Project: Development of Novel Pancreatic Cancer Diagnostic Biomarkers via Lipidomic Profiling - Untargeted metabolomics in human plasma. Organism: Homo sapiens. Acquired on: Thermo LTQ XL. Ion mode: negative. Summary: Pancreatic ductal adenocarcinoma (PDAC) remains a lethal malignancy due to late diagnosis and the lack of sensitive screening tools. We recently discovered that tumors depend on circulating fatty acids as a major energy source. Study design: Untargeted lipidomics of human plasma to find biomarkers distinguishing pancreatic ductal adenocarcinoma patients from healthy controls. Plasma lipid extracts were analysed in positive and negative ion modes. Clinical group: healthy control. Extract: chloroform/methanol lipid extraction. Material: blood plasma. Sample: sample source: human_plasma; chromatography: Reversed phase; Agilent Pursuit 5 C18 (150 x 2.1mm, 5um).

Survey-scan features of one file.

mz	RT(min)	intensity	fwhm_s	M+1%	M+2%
828.6	7.26	6.8e4	9	55	-
243.2	7.30	2.1e4	4	-	-
293.2	7.31	2.1e4	4	-	-
772.5	7.34	1.1e5	6	52	-
243.2	7.34	3.1e4	4	-	-
187.1	7.34	2.7e4	24	-	-
810.6	7.34	2.6e4	4	-	-
117.0	7.34	2.5e4	6	-	-
257.2	7.34	2.2e4	5	-	-
722.5	7.37	9.4e5	6	44	11
495.3	7.39	3.6e4	10	-	-
423.4	7.39	3.1e4	7	-	-
469.3	7.41	2.6e4	3	-	-
113.0	7.42	1.3e6	8	2	4
145.7	7.42	4.7e4	10	-	-
395.4	7.42	3.6e4	10	-	-
409.4	7.42	2.7e4	10	-	-
829.6	7.42	2.5e4	4	-	-
127.0	7.43	2.2e4	10	-	-
130.0	7.45	2.8e4	6	-	-
748.5	7.47	6.9e5	7	48	13
139.0	7.47	3.1e4	11	-	-
141.0	7.47	3.0e4	9	-	-
344.0	7.48	5.1e4	13	-	-
381.4	7.48	3.9e4	11	-	-
299.3	7.48	2.7e4	5	-	-
698.5	7.49	1.7e5	5	42	-
243.2	7.49	3.2e4	4	-	-
285.2	7.49	2.5e4	6	-	-
724.5	7.50	3.3e4	8	-	-
117.0	7.50	3.2e4	3	-	-
271.2	7.50	2.8e4	9	-	-
313.3	7.50	2.6e4	4	-	-
187.1	7.51	2.8e4	5	-	-
293.2	7.51	2.7e4	5	-	-
257.2	7.51	2.6e4	10	-	-
786.6	7.52	3.8e4	6	-	-
812.6	7.55	4.6e4	7	45	-
91.0	7.62	4.5e4	28	-	-
838.6	7.63	2.1e4	5	-	-
775.6	7.64	9.2e4	7	48	-
778.6	7.69	2.7e4	6	-	-
878.6	7.70	2.1e4	5	-	-
804.6	7.78	1.5e5	11	46	13
251.1	7.91	1.5e4	32	-	-
103.0	7.92	5.4e4	14	-	-
856.6	7.93	1.2e4	5	-	-
854.6	7.97	8.3e4	10	51	-
243.2	7.98	1.1e4	16	-	-
250.1	8.01	9.0e4	110	-	-
831.6	8.10	6.4e4	18	-	-
155.0	8.10	5.6e4	95	-	-
129.0	8.10	4.4e4	36	-	-
111.0	8.10	1.9e4	32	-	-
830.6	8.17	1.4e5	18	-	-
832.6	8.17	1.7e4	14	-	-
774.5	8.25	2.3e4	7	-	-
187.1	8.32	3.8e4	11	-	-
181.0	8.33	2.4e4	9	-	-
788.6	8.33	1.8e4	5	-	-
344.0	8.40	2.3e4	46	-	-
159.0	8.42	3.1e4	74	-	-
750.5	8.43	1.5e5	9	52	-
103.0	8.43	2.3e4	6	-	-
856.6	8.52	3.3e4	12	50	-
790.6	8.56	2.2e4	9	-	-
113.0	8.59	4.0e5	31	-	-
138.0	8.59	2.9e4	113	-	-
131.1	8.59	2.9e4	36	-	-
271.2	8.59	1.9e4	29	-	-
181.0	8.64	4.3e4	26	-	-
145.1	8.64	4.1e4	50	-	-
103.0	8.64	2.5e4	12	-	-
257.2	8.64	2.3e4	39	-	-
243.2	8.64	2.3e4	41	-	-
293.2	8.64	1.9e4	29	-	-
239.1	8.64	1.9e4	103	-	-
139.0	8.65	1.8e4	7	-	-
726.5	8.67	6.5e4	8	44	-
249.0	8.67	2.4e4	15	-	-
215.2	8.67	2.3e4	47	-	-
157.0	8.68	1.8e4	10	-	-
752.6	8.71	1.7e4	3	-	-
840.6	8.78	1.9e4	7	-	-
803.6	8.83	7.7e4	10	50	-
243.2	8.94	1.6e4	4	-	-
163.0	8.95	1.2e4	17	-	-
129.0	8.99	2.7e4	24	-	-
111.0	8.99	2.6e4	28	-	-
103.0	8.99	1.5e4	5	-	-
829.6	9.00	3.9e4	21	50	-
832.6	9.02	5.4e4	14	45	-
855.7	9.13	6.2e4	16	53	-
638.6	9.19	1.7e4	6	-	-
187.1	9.29	5.1e4	8	-	-
131.1	9.31	2.4e4	55	-	-
173.1	9.33	9.4e4	63	-	-
187.1	9.35	4.9e4	3	-	-
201.1	9.35	4.3e4	61	-	-
215.2	9.37	2.9e4	61	-	-
